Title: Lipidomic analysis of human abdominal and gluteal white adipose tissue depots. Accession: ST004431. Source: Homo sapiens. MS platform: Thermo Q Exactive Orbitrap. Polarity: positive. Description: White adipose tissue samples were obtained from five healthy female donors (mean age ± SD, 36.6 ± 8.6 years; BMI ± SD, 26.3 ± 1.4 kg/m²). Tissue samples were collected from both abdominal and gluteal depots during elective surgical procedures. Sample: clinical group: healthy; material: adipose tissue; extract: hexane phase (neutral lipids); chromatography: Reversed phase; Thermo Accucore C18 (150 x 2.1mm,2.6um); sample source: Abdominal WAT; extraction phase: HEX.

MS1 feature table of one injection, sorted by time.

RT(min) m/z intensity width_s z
15.68 751.6644 9.7e4 13 -
15.72 722.6303 1.5e6 35 1
15.72 701.5703 1.5e6 43 1
15.72 717.5444 3.0e5 40 1
15.72 651.8678 1.1e5 324 -
15.72 490.8705 1.1e5 322 -
15.77 727.5859 1.0e6 32 1
15.77 335.1258 7.3e5 140 1
15.77 536.4388 5.6e5 24 1
15.77 743.5602 2.3e5 27 -
15.77 439.1512 1.7e5 469 -
15.77 442.3023 1.1e5 32 -
15.77 505.3916 1.0e5 24 -
15.81 301.1415 9.6e5 140 -
15.81 810.6623 8.9e5 13 1
15.81 815.6177 6.2e5 13 1
15.81 515.8928 2.4e5 397 -
15.81 668.5837 2.4e5 11 -
15.81 624.8485 1.9e5 271 -
15.81 505.8644 1.8e5 386 -
15.81 469.3301 1.5e5 319 -
15.81 324.2173 1.2e5 38 -
15.81 349.0606 1.0e5 32 -
15.81 834.6130 9.9e4 22 -
15.81 290.8670 8.6e4 19 -
15.86 451.2311 3.3e5 266 -
15.86 738.6246 1.2e5 16 -
15.86 686.4404 1.1e5 22 -
15.86 546.8323 1.0e5 32 -
15.86 433.3320 9.3e4 11 -
15.86 436.8720 9.3e4 14 -
15.90 417.3462 1.1e5 32 -
15.90 819.6392 9.8e4 16 -
15.90 284.9106 9.5e4 16 -
15.90 342.8692 8.4e4 13 -
15.95 394.3023 1.3e5 32 -
15.99 620.6351 1.5e6 13 1
15.99 810.7186 5.8e5 43 1
15.99 642.6173 5.6e5 13 -
15.99 815.6728 5.0e5 29 1
15.99 753.6016 4.9e5 40 1
16.04 917.7219 5.3e5 59 -
16.04 447.9049 4.0e5 399 -
16.04 425.1353 2.3e5 394 -
16.04 943.7363 1.4e5 19 1
16.04 275.2585 1.3e5 51 -
16.04 256.9625 1.2e5 292 -
16.04 358.1509 1.1e5 153 -
16.08 980.2788 8.2e5 13 1
16.08 848.6767 4.7e5 13 1
16.08 749.6480 4.4e5 56 -
16.08 493.4259 3.3e5 13 -
16.08 521.4573 2.7e5 21 -
16.08 817.6881 2.5e5 11 -
16.08 507.1390 1.3e5 324 -
16.13 327.0086 7.8e5 455 -
16.13 822.6609 3.7e5 11 -
16.13 493.1232 1.6e5 401 -
16.13 785.6273 1.3e5 11 -
16.17 854.7453 8.1e5 24 1
16.17 817.6325 7.3e5 43 -
16.17 883.6785 4.9e5 24 1
16.17 467.4104 3.9e5 13 -
16.17 714.6484 3.6e5 29 1
16.17 859.7030 2.7e5 21 -
16.17 465.3943 2.6e5 16 -
16.17 710.6819 2.3e5 13 -
16.17 277.1287 1.9e5 325 -
16.17 530.4066 1.7e5 378 -
16.17 370.1289 1.3e5 108 -
16.21 937.7496 1.1e6 22 1
16.21 439.3793 5.8e5 24 1
16.21 549.4885 3.5e5 27 -
16.21 519.4416 2.6e5 11 -
16.21 833.6076 2.0e5 40 -
16.21 547.4724 1.7e5 11 -
16.21 848.7348 1.6e5 59 -
16.21 724.6101 1.3e5 11 -
16.26 793.5761 8.9e5 13 1
16.26 792.7021 5.0e5 38 1
16.26 935.7096 3.0e5 32 -
16.26 737.5803 2.3e5 19 -
16.26 826.5797 2.3e5 19 -
16.26 754.6548 2.1e5 35 -
16.26 583.8803 2.0e5 389 -
16.26 809.7062 1.8e5 27 -
16.26 255.2323 1.4e5 474 -
16.31 911.7345 1.4e6 22 1
16.31 845.6061 5.4e5 11 -
16.31 636.6298 4.7e5 13 -
16.31 857.6643 2.8e5 43 1
16.31 927.7038 2.4e5 11 -
16.31 835.6035 2.2e5 11 -
16.31 328.0819 2.0e5 391 -
16.31 277.2168 1.6e5 735 -
16.31 269.2480 1.2e5 346 -
16.35 829.6323 1.4e6 13 1
16.35 880.7604 1.1e6 38 1
16.35 909.6944 6.2e5 19 1
16.35 885.7214 4.3e5 40 -
